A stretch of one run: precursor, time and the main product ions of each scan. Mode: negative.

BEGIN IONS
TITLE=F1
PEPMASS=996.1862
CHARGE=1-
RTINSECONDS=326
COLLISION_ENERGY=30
176.9356 5
192.0182 4
198.9179 77
202.0788 21
203.0868 9
210.0285 52
278.8842 14
289.9948 6
296.8903 6
311.9767 100
329.9864 7
391.9324 11
409.9493 3
443.0463 9
END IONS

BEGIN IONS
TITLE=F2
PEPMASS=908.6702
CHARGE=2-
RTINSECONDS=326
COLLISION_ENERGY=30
176.9357 16
192.0189 10
201.0716 10
202.0788 100
203.0864 57
210.0284 85
210.0520 5
262.7391 4
271.9841 5
289.9949 36
354.0594 16
355.0671 13
356.0599 5
421.0632 28
END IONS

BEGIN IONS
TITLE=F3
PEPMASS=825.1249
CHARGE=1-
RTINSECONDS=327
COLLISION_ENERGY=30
96.9697 6
158.9267 4
176.9362 29
192.0191 11
200.9476 8
201.0710 8
202.0788 100
203.0862 51
210.0286 48
210.0526 4
227.0669 3
271.9856 8
289.9948 19
306.0748 3
END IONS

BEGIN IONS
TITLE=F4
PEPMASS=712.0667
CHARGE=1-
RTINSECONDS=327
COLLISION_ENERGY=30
78.9591 26
96.9701 6
158.9254 28
176.9360 50
192.0181 42
200.9472 52
201.0723 3
202.0788 39
203.0862 20
210.0286 16
271.9841 23
289.9516 2
289.9949 100
290.9981 5
END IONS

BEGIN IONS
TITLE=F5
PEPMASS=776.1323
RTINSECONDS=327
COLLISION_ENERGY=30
128.0349 2
179.0470 2
201.0713 3
202.0788 43
203.0862 21
225.0192 5
254.0792 3
272.0880 6
304.0606 8
306.0758 14
336.0498 8
354.0604 100
354.1169 2
355.0639 8
END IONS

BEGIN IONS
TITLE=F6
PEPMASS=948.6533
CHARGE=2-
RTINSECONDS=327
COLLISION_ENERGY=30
176.9366 10
192.0190 6
200.9478 4
201.0708 5
202.0788 100
203.0863 51
210.0284 73
210.0519 5
265.3215 3
289.9945 32
290.0316 4
394.6061 4
421.0643 24
505.2088 4
END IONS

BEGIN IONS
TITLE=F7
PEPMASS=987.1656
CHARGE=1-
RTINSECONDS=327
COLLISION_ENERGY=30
202.0788 67
202.1018 4
203.0862 29
210.0291 3
272.0900 3
304.0604 4
306.0785 7
336.0511 4
354.0027 3
354.0606 100
354.1180 3
355.0655 8
565.1346 2
566.1265 2
END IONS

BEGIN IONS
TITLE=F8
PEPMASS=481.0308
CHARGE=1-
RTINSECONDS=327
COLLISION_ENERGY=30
78.9590 23
96.9699 6
136.9649 7
156.9358 14
201.0722 7
202.0567 3
202.0788 100
203.0863 51
236.9019 5
251.9848 12
254.9955 3
269.9951 17
432.2350 3
END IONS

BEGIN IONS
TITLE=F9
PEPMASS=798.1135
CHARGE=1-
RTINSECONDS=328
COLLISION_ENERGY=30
201.0716 7
202.0788 100
202.1022 5
203.0860 55
276.0625 3
354.0592 13
376.0423 64
377.0458 6
456.0059 3
603.1789 3
END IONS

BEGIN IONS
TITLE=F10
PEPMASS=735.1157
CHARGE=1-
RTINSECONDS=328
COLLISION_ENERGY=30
96.9698 8
129.0921 3
201.0714 6
202.0555 5
202.0788 100
202.1016 5
203.0863 54
205.8879 4
313.0450 22
464.0115 3
520.7979 3
END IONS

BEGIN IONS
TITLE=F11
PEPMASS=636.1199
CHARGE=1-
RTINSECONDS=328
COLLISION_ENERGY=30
78.9590 56
96.9695 31
176.9361 6
192.0177 12
201.0722 4
202.0553 6
202.0788 100
203.0862 50
210.0285 76
214.0487 21
253.0480 4
268.1156 3
283.0291 3
593.8447 3
END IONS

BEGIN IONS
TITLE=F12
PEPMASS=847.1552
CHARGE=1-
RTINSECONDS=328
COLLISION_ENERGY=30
96.9696 12
120.9807 2
140.9561 2
176.9364 7
192.0181 10
201.0715 4
202.0788 80
203.0861 40
210.0028 4
210.0283 100
214.0500 6
289.9955 8
348.0002 2
END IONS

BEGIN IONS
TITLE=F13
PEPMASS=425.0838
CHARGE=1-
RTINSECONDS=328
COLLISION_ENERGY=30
61.9885 4
78.9590 100
88.9884 4
96.9696 17
120.9812 5
140.0123 4
152.9965 4
192.0182 4
201.0714 2
202.0788 39
203.0860 20
210.0290 11
214.0485 42
214.0749 2
END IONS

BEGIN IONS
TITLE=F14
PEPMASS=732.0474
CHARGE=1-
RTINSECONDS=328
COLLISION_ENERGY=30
78.9591 18
111.0202 5
158.9249 17
201.0728 6
202.0788 100
202.1018 5
203.0856 46
272.9568 40
384.9837 62
385.9899 6
402.9961 10
408.0109 68
409.0154 7
487.9807 7
END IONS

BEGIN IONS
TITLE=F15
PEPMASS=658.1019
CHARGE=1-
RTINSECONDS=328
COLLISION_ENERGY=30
78.9590 11
96.9698 3
198.9176 29
201.0719 3
202.0788 100
203.0863 50
210.0286 9
214.0494 10
247.1198 3
276.9822 2
297.9868 3
311.9747 3
315.9977 18
653.2075 3
END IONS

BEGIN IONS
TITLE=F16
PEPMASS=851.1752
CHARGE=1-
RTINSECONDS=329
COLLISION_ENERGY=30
96.9701 8
164.1927 2
176.9349 3
192.0186 4
201.0716 6
202.0571 3
202.0788 100
203.0862 54
210.0284 48
211.0368 3
214.0481 16
217.1435 3
245.2793 3
289.9961 4
END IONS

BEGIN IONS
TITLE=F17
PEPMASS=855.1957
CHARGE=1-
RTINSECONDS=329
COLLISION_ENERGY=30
96.9700 12
192.0188 7
201.0712 7
202.0788 100
202.1018 5
203.0863 52
210.0287 52
210.0520 3
214.0485 53
215.0517 4
END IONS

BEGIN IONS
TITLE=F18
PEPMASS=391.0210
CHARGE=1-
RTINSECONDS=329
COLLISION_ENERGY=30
78.9592 41
96.9699 9
143.0471 4
156.9368 16
174.9473 22
201.0708 7
202.0788 100
203.0866 54
216.9582 4
257.0240 10
290.9846 7
318.9768 13
336.9919 9
354.9993 9
END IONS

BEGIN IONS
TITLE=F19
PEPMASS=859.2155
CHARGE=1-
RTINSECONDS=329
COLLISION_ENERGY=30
202.0788 35
203.0863 17
214.0486 100
215.0529 3
END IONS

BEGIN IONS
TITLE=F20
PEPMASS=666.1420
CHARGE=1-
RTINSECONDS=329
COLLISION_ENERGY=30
140.0126 3
201.0713 3
202.0788 73
202.1021 3
203.0865 39
214.0487 100
215.0527 4
315.9863 4
451.0808 7
557.6686 2
END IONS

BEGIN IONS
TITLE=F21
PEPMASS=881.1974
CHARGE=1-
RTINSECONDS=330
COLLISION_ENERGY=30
104.9215 3
201.0724 6
202.0788 100
202.1017 6
203.0855 51
214.0487 88
214.0743 6
215.0528 3
446.4445 3
451.0835 24
END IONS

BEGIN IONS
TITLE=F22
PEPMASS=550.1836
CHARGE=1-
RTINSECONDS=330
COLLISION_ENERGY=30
78.9592 5
96.9699 10
140.0119 9
143.0464 5
160.0072 3
201.0709 8
202.0788 90
203.0860 51
214.0486 100
215.0504 5
225.0516 7
253.0467 4
272.0908 4
312.9496 11
END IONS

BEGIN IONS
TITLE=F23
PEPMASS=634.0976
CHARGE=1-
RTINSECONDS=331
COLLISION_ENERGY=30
179.0460 5
197.0571 6
201.0701 9
202.0552 5
202.0788 100
203.0863 54
225.0191 12
254.0789 8
272.0885 7
325.0102 5
326.0462 5
336.0514 12
354.0602 59
355.0655 6
END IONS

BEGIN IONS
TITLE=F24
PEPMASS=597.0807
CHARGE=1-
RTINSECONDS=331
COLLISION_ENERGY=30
160.0083 4
202.0788 100
203.0863 58
213.0522 13
214.0477 5
225.0518 15
243.0650 5
247.0401 8
253.0465 13
271.0586 7
290.9684 7
303.0303 4
386.9438 4
523.0808 4
END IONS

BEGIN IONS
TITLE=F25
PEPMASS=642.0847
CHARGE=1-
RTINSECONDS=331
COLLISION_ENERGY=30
70.9708 2
96.9698 5
201.0712 6
202.0788 100
202.1021 6
203.0864 53
227.8743 3
253.0475 6
272.0894 5
END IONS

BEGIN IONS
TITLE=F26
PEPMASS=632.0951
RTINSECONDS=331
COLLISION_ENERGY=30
202.0788 49
203.0855 22
235.0338 15
236.0655 21
249.0492 36
293.0392 71
294.0728 34
325.0113 100
326.0444 93
327.0263 72
328.0594 85
358.9978 19
360.0317 17
632.0929 16
END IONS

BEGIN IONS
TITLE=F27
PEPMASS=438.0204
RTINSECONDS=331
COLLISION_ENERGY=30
50.9527 3
59.9471 3
78.9592 23
96.9697 90
109.0526 3
136.9645 32
188.0607 3
201.0711 7
202.0788 100
203.0864 44
209.7536 3
300.0488 23
303.3552 3
339.1998 8
END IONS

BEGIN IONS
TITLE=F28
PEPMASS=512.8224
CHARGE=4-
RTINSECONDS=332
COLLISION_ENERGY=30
201.0724 3
202.0788 42
202.1020 3
203.0863 24
298.8582 24
316.8691 100
317.8724 2
408.0118 4
414.8452 30
414.9097 2
599.1292 2
946.1885 3
947.2025 3
END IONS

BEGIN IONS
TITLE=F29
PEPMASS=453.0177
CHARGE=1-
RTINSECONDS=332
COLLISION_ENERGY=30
61.0898 3
78.9593 4
83.1159 3
152.9957 19
201.0719 7
202.0788 98
203.0865 60
241.0123 9
333.0595 100
334.0645 6
336.8142 6
END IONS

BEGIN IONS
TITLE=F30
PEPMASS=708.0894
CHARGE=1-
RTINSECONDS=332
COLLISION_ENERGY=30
201.0723 5
202.0576 3
202.0788 100
202.1018 5
203.0861 49
253.0467 7
271.0594 4
272.0908 4
303.0304 3
305.0464 4
442.0144 4
445.9848 4
463.9978 24
480.3811 2
END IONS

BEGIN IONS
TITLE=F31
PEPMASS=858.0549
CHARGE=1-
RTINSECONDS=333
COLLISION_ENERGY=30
96.9696 2
202.0788 23
203.0861 11
272.9571 4
328.0452 13
346.0555 4
408.0099 5
426.0214 6
540.0537 100
541.0568 12
END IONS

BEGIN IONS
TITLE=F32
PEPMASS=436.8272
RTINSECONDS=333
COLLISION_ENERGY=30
78.9593 3
201.0710 7
202.0788 100
203.0864 57
236.9037 3
320.8409 25
338.8506 15
339.2000 6
END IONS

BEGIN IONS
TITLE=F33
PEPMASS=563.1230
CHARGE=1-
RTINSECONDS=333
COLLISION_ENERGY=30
78.9590 4
96.9693 3
128.0360 4
143.0465 5
160.0071 3
201.0709 6
202.0788 100
203.0862 53
224.0677 8
241.0126 4
254.0791 3
272.0885 5
306.0771 6
323.0293 3
END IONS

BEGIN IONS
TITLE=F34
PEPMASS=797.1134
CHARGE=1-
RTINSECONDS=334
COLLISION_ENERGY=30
158.9261 5
176.9368 4
201.0714 6
202.0788 100
203.0863 51
272.9581 4
328.0463 5
370.0860 5
408.0115 26
426.0200 12
450.0510 4
581.1140 3
652.1522 4
717.1491 6
END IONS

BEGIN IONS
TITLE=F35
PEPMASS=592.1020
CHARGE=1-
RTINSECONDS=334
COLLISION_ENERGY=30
143.0461 3
201.0711 5
202.0788 100
203.0861 54
END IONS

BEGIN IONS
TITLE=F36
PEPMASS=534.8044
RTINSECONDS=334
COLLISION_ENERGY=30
201.0713 6
202.0788 100
203.0861 51
320.8409 8
338.0667 2
338.8503 13
356.8593 2
436.8101 5
END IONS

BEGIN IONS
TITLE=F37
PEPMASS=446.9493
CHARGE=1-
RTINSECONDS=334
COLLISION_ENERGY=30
78.9593 4
96.9696 4
154.9758 3
201.0707 8
202.0788 100
203.0864 50
290.9679 30
END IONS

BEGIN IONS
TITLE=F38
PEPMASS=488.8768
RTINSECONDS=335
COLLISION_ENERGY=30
96.9691 3
194.9469 13
201.0709 7
202.0788 100
203.0858 52
END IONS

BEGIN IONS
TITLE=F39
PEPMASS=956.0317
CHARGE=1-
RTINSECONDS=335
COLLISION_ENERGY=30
201.0717 4
202.0788 63
203.0861 34
328.0469 6
408.0148 3
426.0225 3
540.0537 100
541.0557 12
END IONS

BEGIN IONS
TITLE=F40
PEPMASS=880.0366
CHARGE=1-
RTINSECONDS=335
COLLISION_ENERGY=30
201.0718 5
202.0788 100
203.0863 54
312.9510 6
328.0477 7
408.0152 6
426.0247 5
429.9939 6
448.0032 42
490.0149 14
540.0538 65
541.0599 8
562.0347 28
660.0074 15
END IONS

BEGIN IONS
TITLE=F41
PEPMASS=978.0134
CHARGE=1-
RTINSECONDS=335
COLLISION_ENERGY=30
201.0718 6
202.0788 100
203.0863 51
312.9512 5
328.0444 3
448.0038 36
490.0120 10
540.0538 62
541.0574 5
562.0343 37
563.0407 4
641.9988 4
660.0096 29
661.0155 3
END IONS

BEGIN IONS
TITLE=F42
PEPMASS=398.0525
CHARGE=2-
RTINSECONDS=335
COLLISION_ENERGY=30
96.9698 3
134.0476 6
201.0715 7
202.0577 2
202.0788 100
203.0863 57
370.0857 3
END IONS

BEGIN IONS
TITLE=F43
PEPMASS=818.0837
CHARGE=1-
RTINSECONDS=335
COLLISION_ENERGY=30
96.9701 3
154.9757 4
201.0716 4
202.0788 100
203.0861 50
272.9575 4
290.0904 4
328.0452 19
346.0565 4
408.0109 7
426.0226 5
540.0543 46
540.1553 3
541.0575 4
END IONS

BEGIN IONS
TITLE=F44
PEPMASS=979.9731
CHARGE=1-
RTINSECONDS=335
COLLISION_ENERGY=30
201.0715 6
202.0788 100
203.0862 53
448.0054 5
467.9778 19
540.0541 10
541.0548 8
547.9487 7
563.9974 28
565.0040 5
625.9644 5
643.9680 26
661.9771 55
662.9819 7
END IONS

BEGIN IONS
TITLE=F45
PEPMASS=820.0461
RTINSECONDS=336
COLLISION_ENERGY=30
87.0092 11
158.9268 6
201.0712 7
202.0553 6
202.0788 100
203.0863 51
290.0882 20
332.9269 6
467.9779 18
541.0586 8
564.0031 25
582.0068 16
643.9627 14
661.9792 11
END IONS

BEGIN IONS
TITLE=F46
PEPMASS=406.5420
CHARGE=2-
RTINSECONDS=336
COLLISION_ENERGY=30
96.9699 8
134.0476 9
158.9257 12
195.0443 22
201.0725 7
202.0788 100
203.0860 57
210.0299 6
272.9572 6
307.0978 8
325.1088 6
328.0459 9
387.0644 14
426.0233 12
END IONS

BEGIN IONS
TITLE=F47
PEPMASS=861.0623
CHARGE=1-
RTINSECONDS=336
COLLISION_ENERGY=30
202.0788 23
203.0866 10
272.9575 8
328.0453 15
329.0479 9
330.0495 7
346.0551 5
408.0114 6
426.0214 6
428.0286 5
540.0538 50
541.0568 48
542.0586 100
543.0609 31
END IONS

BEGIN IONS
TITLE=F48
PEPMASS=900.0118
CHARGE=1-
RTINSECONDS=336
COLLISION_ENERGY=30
108.0764 3
202.0788 100
202.1019 5
203.0862 60
425.2999 3
467.9810 13
529.9374 3
540.0593 5
547.9442 5
563.9984 16
582.0124 8
602.2267 3
643.9615 15
661.9754 21
END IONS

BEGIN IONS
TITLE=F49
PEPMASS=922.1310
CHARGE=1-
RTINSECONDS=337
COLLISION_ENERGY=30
96.9697 12
158.9247 3
194.9461 2
202.0788 21
203.0865 9
211.0020 3
259.0224 3
272.9569 11
328.0453 37
346.0546 10
408.0114 12
426.0217 13
540.0540 100
541.0572 12
END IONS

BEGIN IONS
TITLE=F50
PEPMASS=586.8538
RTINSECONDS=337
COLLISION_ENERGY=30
78.0714 3
96.9700 3
194.9462 14
201.0708 9
202.0552 7
202.0788 100
203.0862 46
526.7466 3
547.0670 3
END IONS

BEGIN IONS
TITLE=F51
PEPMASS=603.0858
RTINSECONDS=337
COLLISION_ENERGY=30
78.9592 12
96.9697 9
158.9254 13
164.9071 4
201.0705 7
202.0788 100
203.0867 54
304.9804 4
359.0507 12
377.0622 4
400.0611 4
439.0168 13
457.0278 13
603.0799 4
END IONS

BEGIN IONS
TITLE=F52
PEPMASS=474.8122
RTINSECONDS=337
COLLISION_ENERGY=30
78.9588 4
201.0706 6
202.0788 100
202.1020 5
203.0864 49
237.0154 3
278.8613 7
358.8235 24
359.8308 3
376.8346 23
END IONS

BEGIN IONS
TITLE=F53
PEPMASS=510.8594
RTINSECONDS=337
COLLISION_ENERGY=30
56.9174 3
68.0130 3
78.9592 12
93.0957 3
96.9698 9
114.9498 3
198.9184 4
201.0713 8
202.0788 100
203.0859 52
216.9287 22
253.0659 3
296.8843 5
314.8953 3
END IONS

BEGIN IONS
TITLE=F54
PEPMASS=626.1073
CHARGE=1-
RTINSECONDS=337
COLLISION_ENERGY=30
201.0712 7
202.0788 100
203.0862 52
213.0523 16
225.0500 3
247.0386 7
253.0475 10
272.0890 9
415.8499 3
552.1108 4
END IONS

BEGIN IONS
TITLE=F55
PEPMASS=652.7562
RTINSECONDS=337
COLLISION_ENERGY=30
78.9597 5
195.8125 3
201.0704 6
202.0788 100
203.0868 50
294.0703 4
358.8249 29
359.0661 13
376.8342 7
387.3558 4
456.8010 30
513.7496 3
634.3323 4
END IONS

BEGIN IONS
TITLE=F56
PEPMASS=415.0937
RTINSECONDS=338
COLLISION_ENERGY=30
78.9591 2
176.9360 3
202.0788 8
203.0862 4
236.9027 4
280.8477 8
298.8585 100
299.8581 4
316.8691 18
END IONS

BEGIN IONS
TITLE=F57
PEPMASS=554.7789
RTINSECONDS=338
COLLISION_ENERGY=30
170.8794 3
201.0711 8
202.0788 100
203.0866 53
284.0336 5
294.0708 22
358.8235 32
359.0646 16
376.8347 7
438.7892 4
454.1015 3
456.8010 4
END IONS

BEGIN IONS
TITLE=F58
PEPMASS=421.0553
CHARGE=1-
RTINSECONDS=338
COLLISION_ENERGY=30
80.9656 9
96.9698 4
115.0039 7
148.9914 10
165.0671 5
201.0710 8
202.0552 5
202.0788 100
202.1022 5
203.0856 50
225.0522 8
253.0465 13
271.0561 4
322.9060 5
END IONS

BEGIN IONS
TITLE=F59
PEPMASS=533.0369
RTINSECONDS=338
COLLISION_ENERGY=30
78.9588 5
96.9694 5
128.0352 5
143.0464 6
201.0712 7
202.0788 100
202.1021 6
203.0868 43
216.9284 6
254.0784 7
272.0886 30
300.8649 7
318.8760 8
337.0815 15
END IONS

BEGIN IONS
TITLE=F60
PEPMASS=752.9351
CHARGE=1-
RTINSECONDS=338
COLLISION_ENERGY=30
100.9409 3
201.0717 10
202.0558 4
202.0788 100
202.1019 4
203.0863 52
298.8589 35
316.8687 75
316.9159 4
329.9619 28
361.0294 4
414.8447 9
END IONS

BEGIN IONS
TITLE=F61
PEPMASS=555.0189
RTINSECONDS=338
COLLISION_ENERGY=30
63.9938 3
168.8279 4
201.0706 7
202.0552 5
202.0788 100
203.0860 40
283.7506 3
284.0325 11
294.0708 53
306.8554 3
358.8249 21
359.0632 42
360.0681 4
END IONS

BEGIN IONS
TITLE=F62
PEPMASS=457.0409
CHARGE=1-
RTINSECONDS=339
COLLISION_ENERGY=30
78.9594 5
96.9696 4
201.0724 6
202.0788 75
202.1018 5
203.0862 38
221.0538 3
250.0813 7
254.0780 3
272.0877 5
284.0325 9
294.0706 100
295.0751 5
359.0620 18
END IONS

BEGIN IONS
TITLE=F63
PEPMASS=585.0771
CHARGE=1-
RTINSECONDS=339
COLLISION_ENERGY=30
78.9591 18
85.1004 3
96.9696 92
201.0693 6
202.0788 100
203.0866 49
229.9991 14
304.0357 11
322.0443 6
383.9435 3
383.9983 16
428.0245 17
436.2682 3
473.0850 37
END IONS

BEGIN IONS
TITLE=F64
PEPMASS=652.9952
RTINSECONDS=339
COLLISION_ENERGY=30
79.8703 4
96.9698 4
141.1135 3
150.9252 3
164.8060 3
201.0705 9
202.0788 100
203.0862 54
216.9295 5
294.0705 16
358.8266 5
359.0637 47
456.8051 7
END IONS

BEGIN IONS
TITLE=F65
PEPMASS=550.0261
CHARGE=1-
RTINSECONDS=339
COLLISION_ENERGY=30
78.9590 6
96.9696 100
176.9359 27
194.9463 27
202.0788 30
203.0857 16
242.0800 3
354.0718 21
END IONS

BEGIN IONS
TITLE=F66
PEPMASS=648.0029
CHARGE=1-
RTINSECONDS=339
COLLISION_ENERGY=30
96.9697 31
176.9360 16
194.9464 30
201.0713 3
202.0788 100
202.1021 6
203.0856 43
354.0721 29
534.5330 3
END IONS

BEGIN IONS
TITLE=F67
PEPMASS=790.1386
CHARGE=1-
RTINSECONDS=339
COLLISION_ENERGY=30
96.9701 10
128.0360 9
143.0468 11
201.0728 7
202.0788 93
202.1017 5
203.0862 43
254.0787 20
262.0484 6
272.0887 89
273.0932 6
318.8759 7
337.0825 100
338.0854 9
END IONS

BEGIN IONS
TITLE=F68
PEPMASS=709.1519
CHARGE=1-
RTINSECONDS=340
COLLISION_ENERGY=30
78.9590 8
96.9696 100
176.9360 17
194.9466 16
202.0788 8
203.0862 3
242.0799 4
354.0719 29
END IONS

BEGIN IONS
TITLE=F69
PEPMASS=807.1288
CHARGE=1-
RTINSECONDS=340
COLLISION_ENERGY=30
96.9696 100
176.9360 26
194.9465 41
202.0788 20
203.0860 9
242.0796 6
354.0717 79
355.0727 4
END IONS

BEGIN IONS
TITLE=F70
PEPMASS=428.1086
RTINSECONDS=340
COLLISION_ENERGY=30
78.9589 28
171.0062 100
202.0788 4
203.0858 2
END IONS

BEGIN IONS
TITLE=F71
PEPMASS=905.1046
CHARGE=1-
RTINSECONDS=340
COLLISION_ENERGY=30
96.9697 55
176.9359 23
194.9465 48
201.0717 3
202.0788 44
203.0863 22
242.0796 3
354.0719 100
355.0750 7
END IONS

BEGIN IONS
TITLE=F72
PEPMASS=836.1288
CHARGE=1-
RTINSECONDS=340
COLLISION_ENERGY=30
96.9696 5
111.0200 8
158.9252 11
202.0788 13
203.0860 6
254.9911 23
272.9580 3
305.0182 9
323.0287 36
384.9841 14
402.9944 100
403.9967 6
579.0270 17
END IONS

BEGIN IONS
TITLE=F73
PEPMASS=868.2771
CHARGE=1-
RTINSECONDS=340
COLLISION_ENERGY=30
96.9696 100
202.0788 8
203.0863 4
242.0798 4
354.0715 16
END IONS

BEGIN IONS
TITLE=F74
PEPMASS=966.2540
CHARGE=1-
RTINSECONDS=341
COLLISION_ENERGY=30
176.9359 14
194.9464 16
202.0788 12
203.0860 6
242.0800 10
354.0715 100
355.0737 4
END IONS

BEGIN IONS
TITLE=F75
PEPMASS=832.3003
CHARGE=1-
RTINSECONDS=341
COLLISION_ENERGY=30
152.9964 3
171.0063 100
185.0218 28
197.0219 13
201.0717 4
202.0788 48
203.0864 26
242.0787 2
256.0963 6
428.1081 4
797.2535 2
END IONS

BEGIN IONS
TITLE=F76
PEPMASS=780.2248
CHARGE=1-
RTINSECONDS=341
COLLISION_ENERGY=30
96.9696 100
168.0429 18
201.0717 3
202.0788 49
202.1018 2
203.0862 24
242.0796 2
354.0716 21
END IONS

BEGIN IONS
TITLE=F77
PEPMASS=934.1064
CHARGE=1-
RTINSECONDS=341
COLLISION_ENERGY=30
111.0200 7
158.9255 12
202.0788 43
203.0862 19
242.0803 5
254.9911 22
272.0901 5
290.9676 10
305.0183 8
323.0286 37
384.9826 11
402.9943 100
404.0000 6
579.0267 29
END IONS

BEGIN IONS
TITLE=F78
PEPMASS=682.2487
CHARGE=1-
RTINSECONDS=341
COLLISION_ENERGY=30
78.9591 17
168.0431 100
169.0474 3
201.0703 4
202.0788 65
202.1021 4
203.0862 38
220.2286 2
242.0815 3
327.9972 2
511.5475 2
END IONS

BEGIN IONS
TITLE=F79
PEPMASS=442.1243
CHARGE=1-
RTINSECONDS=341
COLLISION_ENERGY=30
78.9594 9
96.9698 4
110.9852 18
152.9969 3
160.9816 3
185.0221 100
201.0719 3
202.0788 87
203.0868 48
346.1054 3
END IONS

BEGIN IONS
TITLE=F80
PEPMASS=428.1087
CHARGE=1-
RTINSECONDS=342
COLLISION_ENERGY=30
78.9590 32
171.0064 100
172.0099 6
202.0788 4
END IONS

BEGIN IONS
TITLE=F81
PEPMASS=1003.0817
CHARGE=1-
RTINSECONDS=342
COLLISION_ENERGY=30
176.9368 10
194.9466 34
201.0727 4
202.0788 100
202.1020 5
203.0862 56
354.0719 62
667.2996 3
987.3302 3
END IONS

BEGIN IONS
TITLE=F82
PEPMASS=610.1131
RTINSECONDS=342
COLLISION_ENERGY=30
78.9589 9
96.9696 100
160.0071 13
165.0667 11
181.0625 8
202.0788 60
203.0864 28
209.0560 10
225.0518 32
253.0466 59
254.0499 10
271.0577 21
272.0894 7
305.0454 13
END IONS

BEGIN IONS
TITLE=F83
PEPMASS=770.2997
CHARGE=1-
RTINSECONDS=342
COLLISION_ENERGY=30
96.9701 4
124.0312 3
137.1825 3
171.0065 31
185.0219 14
201.0709 8
202.0788 100
202.1019 4
203.0864 48
236.9029 7
308.8061 3
316.8716 8
347.3911 3
END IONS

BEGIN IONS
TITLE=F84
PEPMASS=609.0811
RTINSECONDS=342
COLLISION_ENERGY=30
160.0074 14
165.0670 15
181.0618 9
196.0251 9
202.0788 12
209.0567 19
225.0518 47
227.0673 8
253.0466 100
254.0493 6
259.0398 8
271.0573 36
303.0294 11
305.0450 20
END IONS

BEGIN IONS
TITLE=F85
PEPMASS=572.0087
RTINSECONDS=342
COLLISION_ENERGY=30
96.9699 23
141.9232 3
176.9366 6
198.9180 38
201.0712 4
202.0788 100
203.0865 47
216.9283 69
216.9539 4
218.2750 3
291.9219 3
296.8743 8
END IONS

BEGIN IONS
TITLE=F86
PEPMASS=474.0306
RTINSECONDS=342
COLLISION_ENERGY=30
78.9592 6
96.9696 47
198.9181 42
201.0715 4
202.0552 6
202.0788 100
203.0860 46
216.9279 22
247.9987 3
358.8261 4
376.8363 4
END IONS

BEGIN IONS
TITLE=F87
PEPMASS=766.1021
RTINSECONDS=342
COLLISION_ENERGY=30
114.9161 3
125.1328 3
201.0716 13
202.0788 100
202.1017 4
203.0867 57
413.2191 4
499.7035 3
587.9368 3
END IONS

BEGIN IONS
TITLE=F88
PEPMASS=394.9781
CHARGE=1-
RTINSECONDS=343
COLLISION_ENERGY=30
78.9590 28
96.9696 6
120.9698 9
158.9254 26
192.9913 2
200.9357 20
202.0788 29
203.0857 17
218.9185 2
218.9464 100
254.9909 26
296.8693 11
394.9773 2
END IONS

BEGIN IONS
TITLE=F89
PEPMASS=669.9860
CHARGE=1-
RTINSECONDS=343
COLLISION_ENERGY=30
96.9700 9
144.0069 3
198.9176 20
201.0711 8
202.0788 100
203.0863 44
216.9284 71
216.9537 5
239.2097 3
296.8870 5
314.9010 6
END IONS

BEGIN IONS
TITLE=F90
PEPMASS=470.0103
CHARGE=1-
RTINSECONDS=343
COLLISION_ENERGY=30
78.9590 22
96.9696 67
150.9802 38
158.9255 14
176.9360 100
177.9906 7
202.0788 41
203.0865 20
230.9469 6
248.9571 83
254.9911 82
273.0007 9
352.9669 8
424.9892 20
END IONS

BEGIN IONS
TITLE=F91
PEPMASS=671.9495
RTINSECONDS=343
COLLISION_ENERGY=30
88.8893 3
96.9697 5
112.8758 3
201.0711 9
202.0788 100
203.0862 51
216.9277 4
236.9055 3
298.8577 11
316.8688 23
398.9106 6
416.9222 13
475.9922 5
579.8500 3
END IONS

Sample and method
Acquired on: Thermo Orbitrap Exploris 120
Study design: Untargeted metabolomics of wild-type and CRISPR TIGAR-knockout HT-29 Cl.16E goblet-like colon cells grown in bicarbonate-free DMEM with dialyzed serum. The design compares knockout with wild type, three biological replicates each, to see effects on the pentose phosphate pathway.
Run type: pooled QC
Sample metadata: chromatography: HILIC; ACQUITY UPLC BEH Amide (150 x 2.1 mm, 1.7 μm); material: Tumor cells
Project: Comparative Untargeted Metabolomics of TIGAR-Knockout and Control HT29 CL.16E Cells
